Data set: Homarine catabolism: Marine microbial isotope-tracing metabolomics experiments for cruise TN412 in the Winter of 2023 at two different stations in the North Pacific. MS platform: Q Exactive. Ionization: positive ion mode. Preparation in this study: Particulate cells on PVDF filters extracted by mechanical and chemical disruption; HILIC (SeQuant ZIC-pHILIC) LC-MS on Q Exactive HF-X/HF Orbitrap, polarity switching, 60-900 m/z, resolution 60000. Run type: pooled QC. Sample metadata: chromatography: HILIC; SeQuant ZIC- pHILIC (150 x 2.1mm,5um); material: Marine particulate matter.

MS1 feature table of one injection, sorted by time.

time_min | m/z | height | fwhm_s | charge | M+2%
2.21 | 334.944 | 2.8e4 | 7 | - | -
2.22 | 330.191 | 2.0e5 | 10 | 1 | -
2.22 | 323.089 | 7.9e4 | 8 | - | -
2.22 | 129.102 | 4.2e4 | 12 | - | -
2.22 | 165.076 | 3.9e4 | 12 | - | -
2.22 | 152.047 | 3.8e4 | 21 | - | -
2.24 | 307.116 | 1.3e5 | 10 | - | -
2.24 | 351.217 | 1.0e5 | 10 | - | -
2.24 | 228.171 | 6.9e4 | 8 | - | -
2.24 | 394.171 | 6.1e4 | 12 | - | -
2.24 | 368.243 | 5.6e4 | 9 | - | -
2.24 | 155.107 | 5.4e4 | 16 | - | -
2.24 | 298.140 | 4.4e4 | 8 | - | -
2.26 | 102.092 | 3.0e5 | 133 | 1 | -
2.26 | 356.192 | 2.9e5 | 5 | - | -
2.26 | 289.128 | 2.2e5 | 6 | 1 | -
2.26 | 352.197 | 2.1e5 | 6 | 1 | -
2.26 | 116.017 | 9.7e4 | 5 | - | -
2.26 | 137.071 | 7.5e4 | 7 | - | -
2.26 | 339.165 | 4.1e4 | 4 | - | -
2.26 | 386.202 | 3.8e4 | 7 | - | -
2.26 | 216.095 | 3.7e4 | 60 | - | -
2.26 | 209.165 | 3.4e4 | 5 | - | -
2.27 | 110.060 | 2.7e5 | 6 | - | -
2.27 | 288.144 | 5.4e4 | 7 | - | -
2.27 | 145.097 | 4.9e4 | 6 | - | -
2.27 | 306.264 | 4.5e4 | 9 | - | -
2.27 | 84.081 | 4.3e4 | 10 | - | -
2.27 | 195.088 | 3.6e4 | 26 | - | -
2.27 | 304.175 | 3.4e4 | 7 | - | -
2.27 | 158.118 | 2.9e4 | 7 | - | -
2.27 | 143.118 | 2.8e4 | 4 | - | -
2.29 | 196.154 | 2.8e5 | 4 | - | -
2.29 | 85.077 | 2.7e5 | 5 | - | -
2.29 | 216.159 | 2.5e5 | 4 | - | -
2.29 | 450.285 | 2.3e5 | 5 | 1 | -
2.29 | 103.087 | 1.8e5 | 5 | - | -
2.29 | 211.097 | 1.8e5 | 4 | - | -
2.29 | 132.102 | 1.7e5 | 5 | - | -
2.29 | 275.113 | 1.6e5 | 4 | - | -
2.29 | 133.086 | 1.5e5 | 4 | - | -
2.29 | 396.275 | 1.3e5 | 8 | - | -
2.29 | 264.144 | 1.3e5 | 4 | - | -
2.29 | 342.176 | 9.8e4 | 5 | - | -
2.29 | 324.165 | 9.1e4 | 6 | - | -
2.29 | 170.154 | 9.0e4 | 4 | - | -
2.29 | 144.102 | 8.6e4 | 5 | - | -
2.29 | 132.066 | 6.8e4 | 5 | - | -
2.29 | 362.254 | 6.8e4 | 7 | - | -
2.29 | 229.155 | 6.7e4 | 4 | - | -
2.29 | 201.112 | 6.5e4 | 4 | - | -
2.29 | 188.128 | 6.0e4 | 8 | - | -
2.29 | 181.086 | 6.0e4 | 4 | - | -
2.29 | 243.086 | 6.0e4 | 5 | - | -
2.29 | 231.086 | 5.9e4 | 4 | - | -
2.29 | 402.234 | 5.8e4 | 4 | - | -
2.29 | 141.091 | 5.7e4 | 5 | - | -
2.29 | 295.165 | 5.7e4 | 5 | - | -
2.29 | 222.124 | 5.6e4 | 6 | - | -
2.29 | 227.139 | 5.6e4 | 5 | - | -
2.29 | 217.155 | 5.2e4 | 5 | - | -
2.29 | 125.060 | 5.0e4 | 6 | - | -
2.29 | 274.165 | 4.8e4 | 6 | - | -
2.29 | 302.160 | 4.8e4 | 9 | - | -
2.29 | 310.150 | 4.8e4 | 4 | - | -
2.29 | 162.113 | 4.4e4 | 5 | - | -
2.29 | 165.091 | 4.4e4 | 8 | - | -
2.29 | 81.071 | 4.1e4 | 23 | - | -
2.29 | 106.065 | 4.0e4 | 26 | - | -
2.29 | 160.097 | 3.9e4 | 27 | - | -
2.29 | 135.117 | 3.9e4 | 4 | - | -
2.29 | 101.079 | 3.9e4 | 6 | - | -
2.29 | 171.102 | 3.9e4 | 10 | - | -
2.29 | 185.117 | 3.8e4 | 5 | - | -
2.29 | 218.139 | 3.8e4 | 10 | - | -
2.29 | 222.133 | 3.6e4 | 5 | - | -
2.29 | 181.122 | 3.4e4 | 8 | - | -
2.29 | 113.060 | 3.4e4 | 11 | - | -
2.29 | 163.075 | 3.4e4 | 16 | - | -
2.29 | 248.164 | 3.2e4 | 5 | - | -
2.29 | 68.050 | 3.2e4 | 12 | - | -
2.29 | 213.076 | 3.1e4 | 5 | - | -
2.29 | 83.050 | 3.0e4 | 9 | - | -
2.30 | 73.077 | 2.9e5 | 6 | - | -
2.30 | 433.258 | 2.7e5 | 5 | 1 | -
2.30 | 112.087 | 2.4e5 | 22 | - | -
2.30 | 312.165 | 2.0e5 | 4 | - | -
2.30 | 478.317 | 1.7e5 | 5 | 1 | -
2.30 | 245.138 | 1.5e5 | 4 | - | -
2.30 | 227.128 | 9.9e4 | 3 | - | -
2.30 | 204.123 | 9.0e4 | 5 | - | -
2.30 | 261.121 | 9.0e4 | 5 | - | -
2.30 | 225.134 | 8.8e4 | 5 | - | -
2.30 | 165.114 | 8.0e4 | 7 | - | -
2.30 | 232.154 | 7.8e4 | 5 | - | -
2.30 | 169.086 | 7.8e4 | 5 | - | -
2.30 | 123.081 | 6.6e4 | 5 | - | -
2.30 | 190.072 | 6.5e4 | 6 | - | -
2.30 | 138.066 | 6.5e4 | 12 | - | -
2.30 | 228.123 | 6.4e4 | 10 | - | -
2.30 | 112.076 | 5.7e4 | 5 | - | -
2.30 | 186.113 | 5.5e4 | 6 | - | -
2.30 | 105.070 | 5.5e4 | 12 | - | -
2.30 | 211.144 | 5.4e4 | 5 | - | -
2.30 | 455.241 | 5.3e4 | 6 | - | -
2.30 | 246.134 | 5.3e4 | 25 | - | -
2.30 | 203.139 | 5.0e4 | 11 | - | -
2.30 | 166.086 | 4.8e4 | 7 | - | -
2.30 | 153.055 | 4.7e4 | 5 | - | -
2.30 | 294.155 | 4.7e4 | 4 | - | -
2.30 | 246.170 | 4.6e4 | 12 | - | -
2.30 | 219.123 | 4.6e4 | 5 | - | -
2.30 | 471.214 | 4.4e4 | 5 | - | -
2.30 | 202.108 | 3.8e4 | 9 | - | -
2.30 | 200.128 | 3.6e4 | 10 | - | -
2.30 | 210.113 | 3.3e4 | 13 | - | -
2.30 | 87.045 | 3.2e4 | 35 | - | -
2.30 | 262.165 | 3.1e4 | 4 | - | -
2.30 | 182.118 | 3.0e4 | 5 | - | -
2.30 | 306.155 | 3.0e4 | 6 | - | -
2.30 | 245.150 | 3.0e4 | 21 | - | -
2.30 | 119.086 | 2.9e4 | 16 | - | -
2.32 | 298.150 | 1.5e5 | 4 | - | -
2.32 | 174.113 | 1.5e5 | 6 | - | -
2.32 | 192.123 | 1.1e5 | 5 | - | -
2.32 | 281.123 | 7.9e4 | 4 | - | -
2.32 | 184.133 | 7.0e4 | 4 | - | -
2.32 | 199.097 | 5.9e4 | 6 | - | -
2.32 | 154.086 | 5.7e4 | 14 | - | -
2.32 | 125.038 | 5.7e4 | 40 | - | -
2.32 | 156.138 | 3.8e4 | 9 | - | -
2.32 | 152.071 | 3.7e4 | 11 | - | -
2.33 | 123.041 | 2.5e5 | 30 | - | -
2.33 | 142.086 | 2.4e5 | 6 | - | -
2.33 | 155.070 | 2.1e5 | 6 | - | -
2.33 | 257.100 | 1.9e5 | 6 | - | -
2.33 | 111.044 | 1.7e5 | 6 | 1 | -
2.33 | 225.207 | 1.5e5 | 29 | - | -
2.33 | 402.212 | 7.2e4 | 6 | - | -
2.33 | 315.301 | 5.7e4 | 12 | - | -
2.33 | 141.051 | 5.1e4 | 37 | - | -
2.33 | 436.270 | 4.8e4 | 6 | - | -
2.35 | 329.280 | 4.5e4 | 70 | - | -
2.36 | 218.103 | 3.6e4 | 6 | - | -
2.36 | 209.069 | 2.9e4 | 24 | - | -
2.38 | 186.944 | 4.3e4 | 28 | - | -
2.38 | 73.040 | 3.0e4 | 8 | - | -
2.38 | 162.984 | 2.8e4 | 14 | - | -
2.39 | 125.071 | 1.8e5 | 26 | - | -
2.39 | 314.181 | 4.7e4 | 9 | - | -
2.39 | 97.992 | 3.5e4 | 13 | - | -
2.41 | 62.061 | 9.6e4 | 59 | - | -
2.41 | 256.059 | 4.4e4 | 58 | - | -
2.42 | 99.044 | 8.3e4 | 14 | - | -
2.42 | 274.910 | 3.6e4 | 17 | - | -
2.44 | 249.133 | 1.7e5 | 14 | - | -
2.44 | 312.202 | 5.0e4 | 13 | - | -
2.44 | 124.041 | 4.5e4 | 33 | - | -
2.44 | 112.175 | 4.1e4 | 6 | - | -
2.44 | 352.072 | 3.1e4 | 27 | - | -
2.45 | 112.051 | 4.7e4 | 8 | - | -
2.45 | 213.094 | 4.5e4 | 51 | - | -
2.45 | 304.248 | 2.9e4 | 28 | - | -
2.47 | 82.014 | 3.4e4 | 14 | - | -
2.47 | 178.108 | 2.9e4 | 7 | - | -
2.47 | 161.081 | 2.9e4 | 7 | - | -
2.50 | 128.082 | 5.5e4 | 6 | - | -
2.50 | 268.147 | 4.6e4 | 13 | - | -
2.51 | 155.107 | 3.7e4 | 13 | - | -
2.51 | 365.207 | 3.2e4 | 28 | - | -
2.53 | 112.087 | 2.8e5 | 3 | - | -
2.53 | 137.082 | 1.4e5 | 5 | - | -
2.53 | 126.066 | 8.0e4 | 10 | - | -
2.53 | 114.066 | 7.3e4 | 8 | - | -
2.53 | 154.098 | 6.4e4 | 10 | - | -
2.53 | 163.098 | 5.3e4 | 6 | - | -
2.53 | 250.892 | 3.6e4 | 35 | - | -
2.53 | 138.103 | 3.3e4 | 14 | - | -
2.55 | 141.113 | 3.3e4 | 28 | - | -
2.56 | 79.022 | 9.0e4 | 17 | - | -
2.56 | 234.918 | 6.4e4 | 43 | - | -
2.59 | 270.038 | 4.0e4 | 13 | - | -
2.65 | 112.050 | 4.7e4 | 10 | - | -
2.67 | 166.975 | 5.0e4 | 139 | - | -
2.67 | 112.175 | 4.7e4 | 11 | - | -
2.68 | 362.023 | 3.0e4 | 24 | - | -
2.70 | 116.017 | 3.2e4 | 9 | - | -
2.70 | 139.050 | 2.9e4 | 34 | - | -
2.74 | 358.234 | 3.2e4 | 32 | - | -
2.81 | 152.082 | 3.5e5 | 4 | - | -
2.81 | 167.093 | 3.5e5 | 8 | - | -
2.81 | 181.108 | 3.5e5 | 4 | - | -
2.81 | 165.114 | 3.4e5 | 5 | - | -
2.81 | 115.087 | 3.4e5 | 7 | - | -
2.81 | 89.071 | 3.2e5 | 4 | - | -
2.81 | 128.082 | 3.2e5 | 4 | - | -
2.81 | 109.076 | 3.1e5 | 4 | - | -
2.81 | 127.087 | 2.9e5 | 4 | - | -
2.81 | 175.098 | 2.8e5 | 4 | - | -
2.81 | 138.066 | 2.8e5 | 4 | - | -
2.81 | 138.103 | 2.8e5 | 5 | - | -
2.81 | 103.087 | 2.6e5 | 6 | - | -
2.81 | 108.056 | 2.6e5 | 5 | - | -
2.81 | 111.056 | 2.4e5 | 4 | - | -
2.81 | 153.077 | 2.2e5 | 8 | - | -
2.81 | 142.098 | 2.1e5 | 4 | - | -
2.81 | 75.056 | 2.1e5 | 50 | - | -
2.81 | 87.056 | 2.0e5 | 4 | - | -
2.81 | 100.051 | 1.9e5 | 4 | - | -
2.81 | 134.071 | 1.9e5 | 6 | - | -
2.81 | 96.056 | 1.8e5 | 6 | - | -
2.81 | 114.066 | 1.8e5 | 5 | - | -
2.81 | 139.087 | 1.8e5 | 6 | - | -
2.81 | 99.092 | 1.7e5 | 6 | - | -
2.81 | 204.124 | 1.6e5 | 5 | - | -
2.81 | 94.046 | 1.5e5 | 12 | - | -
2.81 | 107.061 | 1.4e5 | 5 | - | -
2.81 | 81.045 | 1.4e5 | 63 | - | -
2.81 | 144.077 | 1.4e5 | 6 | - | -
2.81 | 135.067 | 1.1e5 | 6 | - | -
2.81 | 143.082 | 1.1e5 | 6 | - | -
2.81 | 233.113 | 1.1e5 | 4 | - | -
2.81 | 85.040 | 1.0e5 | 7 | - | -
2.81 | 111.067 | 9.6e4 | 5 | - | -
2.81 | 195.088 | 9.3e4 | 4 | - | -
2.81 | 129.066 | 8.7e4 | 9 | - | -
2.81 | 141.102 | 8.5e4 | 5 | - | -
2.81 | 219.124 | 8.4e4 | 5 | - | -
2.81 | 236.114 | 8.3e4 | 6 | - | -
2.81 | 117.102 | 8.3e4 | 6 | - | -
2.81 | 210.134 | 8.2e4 | 6 | - | -
2.81 | 191.128 | 7.6e4 | 4 | - | -
2.81 | 230.140 | 5.9e4 | 6 | - | -
2.81 | 157.097 | 5.8e4 | 14 | - | -
2.81 | 159.113 | 5.8e4 | 26 | - | -
2.81 | 141.113 | 5.4e4 | 7 | - | -
2.81 | 72.045 | 5.3e4 | 6 | - | -
2.81 | 88.051 | 5.0e4 | 7 | - | -
2.81 | 93.045 | 4.8e4 | 9 | - | -
2.81 | 239.149 | 4.6e4 | 62 | - | -
2.81 | 68.050 | 4.4e4 | 9 | - | -
2.81 | 168.124 | 4.3e4 | 5 | - | -
2.81 | 130.061 | 3.7e4 | 15 | - | -
2.81 | 259.168 | 3.1e4 | 5 | - | -
2.82 | 228.069 | 1.0e5 | 26 | - | -
2.82 | 210.058 | 6.0e4 | 24 | - | -
2.84 | 324.077 | 2.2e5 | 34 | - | -
2.84 | 124.059 | 9.8e4 | 16 | - | -
2.84 | 127.073 | 8.3e4 | 19 | - | -
2.84 | 369.135 | 6.3e4 | 25 | - | -
2.84 | 137.057 | 4.7e4 | 6 | - | -
2.84 | 124.097 | 3.7e4 | 16 | - | -
2.85 | 97.040 | 1.7e5 | 13 | - | -
2.85 | 260.113 | 7.3e4 | 42 | - | -
2.85 | 107.071 | 6.0e4 | 28 | - | -
2.85 | 114.128 | 3.8e4 | 62 | - | -
2.85 | 163.075 | 2.9e4 | 23 | - | -
2.91 | 342.107 | 3.6e4 | 57 | - | -
2.91 | 167.107 | 3.4e4 | 43 | - | -
2.93 | 212.074 | 1.0e5 | 15 | - | -
2.93 | 199.181 | 3.7e4 | 77 | - | -
2.93 | 155.107 | 3.2e4 | 10 | - | -
2.93 | 100.040 | 2.9e4 | 8 | - | -
2.94 | 353.936 | 2.1e5 | 39 | - | -
2.94 | 96.045 | 8.8e4 | 7 | - | -
2.94 | 112.051 | 5.6e4 | 10 | - | -
2.94 | 217.089 | 4.7e4 | 45 | - | -
2.94 | 246.243 | 2.8e4 | 16 | - | -
2.96 | 112.421 | 4.1e4 | 32 | - | -
2.97 | 259.148 | 1.1e5 | 29 | - | -
2.97 | 355.934 | 9.6e4 | 29 | - | -
2.97 | 91.051 | 4.3e4 | 27 | - | -
2.97 | 168.069 | 2.8e4 | 7 | - | -
2.99 | 69.045 | 1.2e5 | 6 | - | -
2.99 | 319.054 | 3.1e4 | 41 | - | -
3.00 | 159.030 | 4.3e4 | 44 | - | -
3.02 | 228.232 | 5.3e4 | 56 | - | -
3.06 | 424.264 | 3.2e4 | 12 | - | -
3.10 | 384.403 | 4.6e4 | 78 | - | -
3.10 | 244.263 | 2.9e4 | 8 | - | -
3.11 | 473.198 | 2.1e5 | 93 | - | -
3.11 | 392.287 | 4.9e4 | 53 | - | -
3.11 | 213.094 | 3.6e4 | 14 | - | -
3.11 | 313.143 | 3.2e4 | 37 | - | -
3.11 | 84.045 | 2.8e4 | 11 | - | -
3.13 | 358.233 | 3.3e4 | 25 | - | -
3.13 | 244.191 | 2.8e4 | 19 | - | -
3.14 | 420.145 | 3.5e4 | 34 | - | -
3.14 | 338.181 | 2.9e4 | 21 | - | -
3.16 | 198.134 | 3.6e4 | 20 | - | -
3.16 | 169.122 | 3.2e4 | 6 | - | -
3.17 | 62.061 | 1.1e5 | 15 | - | -
3.17 | 112.076 | 9.4e4 | 19 | - | -
3.17 | 340.268 | 3.7e4 | 36 | - | -
3.17 | 124.112 | 3.6e4 | 52 | - | -
3.17 | 195.088 | 3.2e4 | 5 | - | -
3.17 | 415.211 | 2.9e4 | 5 | - | -
3.19 | 112.087 | 1.6e5 | 22 | - | -
3.20 | 103.087 | 2.4e5 | 5 | - | -
3.20 | 126.103 | 9.1e4 | 5 | - | -
3.20 | 87.092 | 7.6e4 | 5 | - | -
3.20 | 155.118 | 6.9e4 | 30 | - | -
3.20 | 257.100 | 3.2e4 | 19 | - | -
3.22 | 128.071 | 3.2e4 | 14 | - | -
3.23 | 218.110 | 5.1e4 | 17 | - | -
3.23 | 366.373 | 3.2e4 | 27 | - | -
3.25 | 173.081 | 2.2e5 | 17 | - | -
3.25 | 235.118 | 1.5e5 | 18 | - | -
3.25 | 166.061 | 4.1e4 | 21 | - | -
3.25 | 187.144 | 3.0e4 | 28 | - | -
3.26 | 300.201 | 3.1e4 | 13 | - | -
3.28 | 280.175 | 1.9e5 | 14 | 1 | -
3.28 | 252.144 | 1.7e5 | 13 | - | -
3.28 | 170.118 | 1.0e5 | 36 | - | -
3.28 | 150.027 | 3.2e4 | 23 | - | -
3.28 | 215.088 | 3.2e4 | 7 | - | -
3.28 | 153.091 | 3.0e4 | 64 | - | -
3.30 | 188.128 | 8.1e4 | 38 | - | -
3.30 | 112.051 | 4.5e4 | 8 | - | -
3.30 | 111.044 | 3.9e4 | 31 | - | -
3.31 | 230.248 | 2.2e5 | 57 | - | -
3.31 | 155.070 | 4.6e4 | 17 | - | -
3.31 | 506.040 | 3.1e4 | 14 | - | -
3.31 | 174.084 | 3.1e4 | 5 | - | -
3.31 | 141.091 | 3.0e4 | 8 | - | -
3.31 | 180.102 | 2.9e4 | 25 | - | -
3.33 | 107.086 | 3.2e4 | 58 | - | -
3.34 | 140.082 | 2.0e5 | 4 | - | -
3.34 | 137.082 | 1.0e5 | 4 | - | -
3.34 | 126.066 | 7.4e4 | 9 | - | -
3.34 | 151.097 | 7.0e4 | 5 | - | -
3.34 | 154.097 | 5.9e4 | 6 | - | -
3.34 | 163.098 | 5.6e4 | 7 | - | -
3.34 | 139.098 | 5.4e4 | 11 | - | -
3.34 | 112.421 | 5.4e4 | 11 | - | -
3.34 | 111.805 | 5.1e4 | 17 | - | -
3.34 | 149.082 | 4.8e4 | 16 | - | -
3.34 | 195.088 | 4.2e4 | 14 | - | -
3.34 | 129.066 | 3.8e4 | 9 | - | -
3.34 | 175.097 | 3.0e4 | 33 | - | -
3.36 | 233.186 | 4.5e4 | 26 | - | -
3.36 | 115.123 | 4.0e4 | 62 | - | -
3.39 | 264.108 | 3.3e4 | 15 | - | -
3.42 | 62.061 | 1.0e5 | 6 | - | -
3.43 | 270.038 | 2.9e4 | 16 | - | -
3.45 | 96.081 | 7.6e4 | 24 | - | -
3.45 | 67.055 | 6.9e4 | 252 | - | -
3.45 | 112.050 | 4.2e4 | 9 | - | -
3.45 | 203.139 | 3.4e4 | 52 | - | -
3.45 | 236.113 | 2.9e4 | 25 | - | -
3.47 | 144.982 | 3.1e5 | 123 | - | -
3.47 | 231.251 | 4.4e4 | 61 | - | -
3.47 | 424.263 | 3.6e4 | 18 | - | -
3.47 | 65.027 | 3.5e4 | 13 | - | -
3.47 | 297.041 | 2.9e4 | 89 | - | -
3.48 | 362.093 | 4.3e4 | 65 | - | -
3.48 | 174.113 | 3.4e4 | 25 | - | -
3.53 | 103.087 | 2.4e5 | 4 | - | -
3.53 | 87.092 | 6.1e4 | 5 | - | -
3.54 | 335.978 | 4.1e4 | 41 | - | -
3.54 | 95.019 | 3.0e4 | 100 | - | -
3.56 | 151.116 | 3.7e4 | 10 | - | -
3.56 | 141.102 | 3.4e4 | 7 | - | -
3.56 | 112.024 | 3.1e4 | 78 | - | -
3.57 | 286.213 | 2.8e4 | 7 | - | -
3.59 | 267.144 | 2.5e5 | 18 | - | -
3.59 | 112.051 | 6.2e4 | 11 | - | -
3.59 | 112.175 | 5.7e4 | 18 | - | -
3.59 | 239.149 | 3.3e4 | 22 | - | -
3.60 | 106.087 | 2.3e5 | 20 | - | -
3.60 | 99.044 | 7.0e4 | 20 | - | -
3.60 | 285.174 | 5.8e4 | 18 | - | -
3.60 | 313.996 | 5.4e4 | 107 | - | -
3.60 | 318.028 | 2.9e4 | 33 | - | -
3.62 | 116.071 | 1.8e5 | 23 | - | -
3.62 | 249.133 | 1.2e5 | 18 | - | -
3.62 | 125.090 | 4.5e4 | 28 | - | -
3.62 | 334.944 | 4.0e4 | 30 | - | -
3.62 | 163.075 | 3.6e4 | 33 | - | -
3.62 | 139.123 | 3.5e4 | 67 | - | -
3.62 | 125.096 | 3.0e4 | 46 | - | -
3.62 | 266.007 | 2.8e4 | 45 | - | -
3.65 | 338.056 | 7.9e4 | 209 | - | -
3.65 | 156.063 | 3.3e4 | 16 | - | -
3.65 | 108.081 | 3.3e4 | 37 | - | -
3.65 | 304.248 | 3.3e4 | 59 | - | -
3.65 | 230.140 | 3.2e4 | 52 | - | -
3.65 | 233.150 | 2.9e4 | 26 | - | -
3.66 | 268.147 | 4.0e4 | 18 | - | -
3.66 | 112.421 | 3.8e4 | 15 | - | -
3.66 | 112.200 | 3.3e4 | 75 | - | -
3.69 | 64.017 | 2.9e4 | 63 | - | -
3.71 | 420.146 | 3.3e4 | 44 | - | -
3.73 | 112.087 | 2.6e5 | 23 | - | -
3.73 | 160.097 | 5.8e4 | 30 | - | -
3.73 | 154.097 | 4.6e4 | 11 | - | -
3.73 | 115.087 | 4.5e4 | 42 | - | -
3.73 | 163.098 | 3.4e4 | 18 | - | -
3.73 | 116.082 | 3.1e4 | 22 | - | -
3.73 | 68.050 | 3.0e4 | 9 | - | -
